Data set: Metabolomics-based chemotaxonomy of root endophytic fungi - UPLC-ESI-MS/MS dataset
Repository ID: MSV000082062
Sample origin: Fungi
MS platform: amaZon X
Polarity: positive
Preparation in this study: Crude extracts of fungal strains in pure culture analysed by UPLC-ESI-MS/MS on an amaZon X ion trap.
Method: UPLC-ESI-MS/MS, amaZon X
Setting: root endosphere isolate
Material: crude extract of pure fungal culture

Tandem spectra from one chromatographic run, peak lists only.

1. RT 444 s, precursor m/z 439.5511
strong (>30%): 403.189 420.221 421.214
medium (5-30%): 281.173 301.117 325.163 326.143 340.158 385.236 404.232 405.282 419.256 422.211 423.261

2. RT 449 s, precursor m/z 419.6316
strong (>30%): 154.024 177.999 222.999 266.163 267.142 373.152 391.120 401.227 403.242
medium (5-30%): 195.015 224.970 374.115 385.274 402.215

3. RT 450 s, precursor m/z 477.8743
strong (>30%): 461.219
medium (5-30%): 141.187 405.240 423.318 429.222 441.271 447.190 459.233 462.242
weak (<5%): 403.255 424.269 430.126 442.329 460.271

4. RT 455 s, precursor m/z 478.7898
strong (>30%): 459.210 461.228
medium (5-30%): 405.247 423.221 424.212 429.233 433.218 441.262 442.238 443.225 460.210 462.208
weak (<5%): 403.150 425.335

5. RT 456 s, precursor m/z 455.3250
strong (>30%): 419.261 435.253 436.242 437.211
medium (5-30%): 281.129 337.142 339.146 401.203 407.241 417.259 418.138 420.249 438.266 439.243

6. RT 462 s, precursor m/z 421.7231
strong (>30%): 403.242
medium (5-30%): 247.141 263.180 265.154 281.167 291.110 307.183 375.246 385.223 386.259 387.266 404.204 405.285
weak (<5%): 279.161

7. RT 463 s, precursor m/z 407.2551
strong (>30%): 389.235
medium (5-30%): 139.140 209.101 227.135 265.150 267.141 295.180 303.181 307.167 319.179 349.219 371.248 387.211 390.264

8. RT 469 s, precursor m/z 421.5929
strong (>30%): 403.240
medium (5-30%): 247.142 265.168 279.150 281.166 291.198 293.158 307.167 375.188 385.268 402.275 404.233
weak (<5%): 332.142 401.261

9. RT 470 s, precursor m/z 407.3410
strong (>30%): 389.262
medium (5-30%): 139.112 227.144 265.191 267.125 281.171 283.184 295.150 319.193 321.240 349.231 371.219 387.237 390.242

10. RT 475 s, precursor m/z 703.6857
strong (>30%): 431.204 633.205
medium (5-30%): 313.120 413.183 414.230 432.203 573.192 634.158 635.173 643.249 644.222
weak (<5%): 314.136 353.203 371.231

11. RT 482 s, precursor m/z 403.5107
strong (>30%): 153.992 222.964 250.165
medium (5-30%): 122.086 136.988 155.000 155.990 178.007 194.995 225.028 251.165 375.139 385.083 387.225

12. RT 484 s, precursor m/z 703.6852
strong (>30%): 413.181 431.211 633.181
medium (5-30%): 313.056 414.132 432.198 515.088 573.167 634.147 635.282 643.257 644.212 685.300
weak (<5%): 701.346

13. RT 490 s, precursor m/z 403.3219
strong (>30%): 154.006 201.091 202.154 222.976 250.193 330.088
medium (5-30%): 177.951 251.092 306.979 311.983 331.080 375.244 384.115 385.146

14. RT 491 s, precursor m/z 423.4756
strong (>30%): 405.236 406.242
medium (5-30%): 281.161 293.194 295.178 297.126 307.210 339.208 365.260 387.229 388.270 389.227 404.235 407.264

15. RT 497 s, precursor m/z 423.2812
strong (>30%): 387.255 403.247 404.219 405.238
medium (5-30%): 279.154 281.186 293.169 297.162 365.246 375.280 377.229 385.293 393.193 406.273

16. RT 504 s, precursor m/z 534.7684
strong (>30%): 498.306 516.319 517.297
medium (5-30%): 499.336
weak (<5%): 318.138 319.184 471.355 500.312 518.030 518.245

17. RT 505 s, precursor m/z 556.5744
strong (>30%): 335.235 347.276 409.245
medium (5-30%): 266.225 330.209 336.224 391.330 392.231 410.326 538.244 539.319 540.155 540.336 542.160

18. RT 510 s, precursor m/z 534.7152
strong (>30%): 498.308 516.306 517.299
medium (5-30%): 318.133 499.278
weak (<5%): 319.133 500.324 515.406 518.269

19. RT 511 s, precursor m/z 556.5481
strong (>30%): 335.226 409.276
medium (5-30%): 333.301 336.208 347.288 348.196 391.264 410.178 410.363 509.185 510.306 538.255 539.247
weak (<5%): 540.919

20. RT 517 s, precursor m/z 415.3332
strong (>30%): 119.103
medium (5-30%): 120.120 127.081 133.032 247.021 277.024 295.098 395.246 397.061
weak (<5%): 151.053 279.133 288.177 296.168 396.194

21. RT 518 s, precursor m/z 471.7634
strong (>30%): 453.292 454.262
medium (5-30%): 283.164 419.305 435.265 436.259 437.254 452.315 455.257
weak (<5%): 225.139 391.308 407.269 409.270 425.245

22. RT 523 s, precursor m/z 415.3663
strong (>30%): 119.104 295.078 397.207
medium (5-30%): 120.100 127.089 133.072 151.087 259.058 277.049 318.158 395.250 396.119
weak (<5%): 297.246 379.362

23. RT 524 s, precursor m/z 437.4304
strong (>30%): 401.245 418.257 419.198
medium (5-30%): 279.178 281.169 282.200 283.103 303.082 325.199 376.174 391.213 400.229 409.183 420.144

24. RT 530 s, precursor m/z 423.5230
strong (>30%): 405.261 406.261
medium (5-30%): 265.132 281.160 283.177 386.373 387.229 388.222 404.250 407.266
weak (<5%): 227.102 267.203 293.201 377.225

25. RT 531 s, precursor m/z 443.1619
strong (>30%): 270.115 288.136 423.254 425.234
medium (5-30%): 269.143 271.156 286.102 287.103 289.162 405.247 407.228 408.262 424.279 426.224

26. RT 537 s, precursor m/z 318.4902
strong (>30%): 282.271 300.238
medium (5-30%): 265.307 283.270 301.256
weak (<5%): 123.129 247.183 252.213 264.237 270.325 271.296

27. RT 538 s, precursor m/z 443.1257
strong (>30%): 423.267 424.296 425.250
medium (5-30%): 270.115 281.136 299.174 325.209 387.254 395.263 405.235 406.279 407.259 426.271
weak (<5%): 283.123

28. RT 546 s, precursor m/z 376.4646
strong (>30%): 340.280 358.292
medium (5-30%): 197.052 249.126 251.289 277.175 316.086 319.178 341.195 341.387 352.080 357.176 359.125 361.195

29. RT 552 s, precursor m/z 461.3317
strong (>30%): 141.129 355.175 425.260 441.282 442.306 443.272 444.268
medium (5-30%): 407.232 415.212 423.242 424.240 426.190 428.256 445.209

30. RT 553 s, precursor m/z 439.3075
strong (>30%): 419.263 421.229
medium (5-30%): 281.186 283.144 309.118 310.206 385.203 392.250 393.215 403.253 404.292 420.231 422.213 423.202

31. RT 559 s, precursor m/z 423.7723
strong (>30%): 281.167 387.232 405.225 407.257
medium (5-30%): 267.149 279.146 283.165 293.140 295.217 297.165 299.145 323.189 395.200 406.221

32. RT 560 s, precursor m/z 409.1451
strong (>30%): 389.254 391.266
medium (5-30%): 267.171 269.211 283.146 285.159 321.180 325.169 339.160 353.215 371.316 373.275 390.224 392.267

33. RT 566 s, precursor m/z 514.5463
strong (>30%): 318.126 496.277
medium (5-30%): 319.146 320.154 468.313 478.321 497.292
weak (<5%): 272.201 360.102 450.367 451.186 469.319 479.311 498.321

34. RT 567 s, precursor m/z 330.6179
strong (>30%): 294.271 312.265
medium (5-30%): 295.245 313.265
weak (<5%): 225.124 256.276 265.266 268.257 282.325 283.182

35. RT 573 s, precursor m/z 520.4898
strong (>30%): 184.037 502.299
medium (5-30%): 185.064 503.268
weak (<5%): 258.171 504.252

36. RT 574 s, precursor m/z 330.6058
strong (>30%): 294.246 312.252 313.244
medium (5-30%): 181.991 221.803 257.022 262.053 269.241 273.147 284.022 294.345 295.308 308.804 314.870

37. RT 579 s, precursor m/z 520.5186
strong (>30%): 184.067 502.298 503.287
medium (5-30%): 185.038
weak (<5%): 356.197 365.057 409.209 473.142 479.057 492.209 501.258 502.876 504.281 510.618

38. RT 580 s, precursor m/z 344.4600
strong (>30%): 282.299 300.276 326.318
medium (5-30%): 265.260 283.316 301.266 308.315 327.316
weak (<5%): 155.143 187.220 247.147 270.303 299.835 309.228

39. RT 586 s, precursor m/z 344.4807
strong (>30%): 282.348 300.261 326.276
medium (5-30%): 183.111 240.101 244.905 278.117 283.350 301.271 308.295 309.134 320.005 327.010 327.280

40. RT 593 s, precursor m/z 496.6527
strong (>30%): 478.341 479.318
medium (5-30%): 236.121
weak (<5%): 237.187 331.229 440.231 480.332

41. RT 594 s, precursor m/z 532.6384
strong (>30%): 514.264 515.283
medium (5-30%): 318.104 447.315 496.263 497.270 498.291 513.346 514.921 516.271
weak (<5%): 334.139 384.396 478.295 522.241

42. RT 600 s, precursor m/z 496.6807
strong (>30%): 478.404 480.322
medium (5-30%): 236.169 479.379
weak (<5%): 144.118 200.127 331.226 393.318 440.340

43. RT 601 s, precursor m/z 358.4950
strong (>30%): 282.269 300.264 340.307
medium (5-30%): 283.286 301.284 322.276 341.260
weak (<5%): 103.116 211.187 264.262 265.277 266.218 270.254 323.303

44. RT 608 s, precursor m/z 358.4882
strong (>30%): 300.263 314.277 340.245 341.159
medium (5-30%): 265.073 282.282 283.198 296.297 301.308 315.330 322.211 338.264 339.132 341.303

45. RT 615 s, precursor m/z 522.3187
strong (>30%): 184.066 504.308
medium (5-30%): 184.967 505.295
weak (<5%): 327.959 366.084 407.178 433.347 434.336 469.195 478.214 480.949 487.203 505.566

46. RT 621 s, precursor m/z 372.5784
strong (>30%): 116.141 300.250 301.258 354.298
medium (5-30%): 265.215 282.204 283.289 336.339 355.350
weak (<5%): 144.147 210.991 225.022 264.959 302.313

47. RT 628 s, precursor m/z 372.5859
strong (>30%): 282.300 283.258 300.248 354.332
medium (5-30%): 117.127 284.288 301.246 355.322
weak (<5%): 228.077 265.175 315.262 336.237 337.331 354.980

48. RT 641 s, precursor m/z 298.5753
strong (>30%): 113.108 179.991
medium (5-30%): 148.150 239.085 243.241 262.209 280.272
weak (<5%): 270.330

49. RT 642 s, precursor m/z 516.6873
strong (>30%): 498.300 499.288
medium (5-30%): 318.151
weak (<5%): 289.266 319.170 470.283 480.348 500.304

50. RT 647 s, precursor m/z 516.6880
strong (>30%): 498.287 499.280
medium (5-30%): 318.146 500.297
weak (<5%): 319.184 453.247 470.323 471.427 480.284

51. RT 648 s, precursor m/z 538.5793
strong (>30%): 317.236 391.242
medium (5-30%): 318.233 373.256 392.222 482.294 483.222 492.301 520.284 521.304
weak (<5%): 219.150 318.055 357.241 521.116

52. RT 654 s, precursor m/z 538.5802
strong (>30%): 317.226 391.244
medium (5-30%): 373.265 392.238 482.301 483.281 520.312 521.253
weak (<5%): 244.086 318.265 372.219 393.328 502.311 522.141

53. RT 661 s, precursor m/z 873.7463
strong (>30%): 685.200 686.206
medium (5-30%): 439.177 457.190 497.098 625.139 626.162 687.183 703.166 745.206 813.337 814.325
weak (<5%): 397.156 583.230

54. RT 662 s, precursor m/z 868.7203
strong (>30%): 417.074 850.892 851.193
medium (5-30%): 247.081 339.155 357.158 416.405 815.286 850.111 851.790
weak (<5%): 586.157 833.422 849.588 852.251

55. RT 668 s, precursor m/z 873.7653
strong (>30%): 685.203 686.218
medium (5-30%): 497.042 625.147 687.246 703.198 745.224 813.324 814.319 854.082
weak (<5%): 439.257 575.481 626.173 746.270

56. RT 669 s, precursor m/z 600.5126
strong (>30%): 583.317
medium (5-30%): 257.190 301.126 415.200 416.195 495.285 539.156 584.331
weak (<5%): 177.114 265.066 283.174 309.086 582.367 583.921

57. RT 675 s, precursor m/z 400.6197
strong (>30%): 116.136 310.289 328.310 382.374
medium (5-30%): 117.088 283.293 293.356 311.291 329.353 364.296 383.311
weak (<5%): 312.324 330.241 381.319

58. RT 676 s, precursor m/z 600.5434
strong (>30%): 415.197 583.316
medium (5-30%): 177.061 283.181 301.190 495.195 581.302 582.155 582.409 584.294
weak (<5%): 257.152 302.157 309.096 407.277

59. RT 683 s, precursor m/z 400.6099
strong (>30%): 311.321
medium (5-30%): 116.133 283.263 299.125 312.298 328.305 382.343
weak (<5%): 296.295 310.296 341.278 364.324 365.174 381.402 383.242

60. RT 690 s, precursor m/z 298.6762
strong (>30%): 279.228 279.859
medium (5-30%): 154.022 171.897 174.897 186.044 233.211 253.242 268.334 269.959 270.834 280.224 281.189 282.178
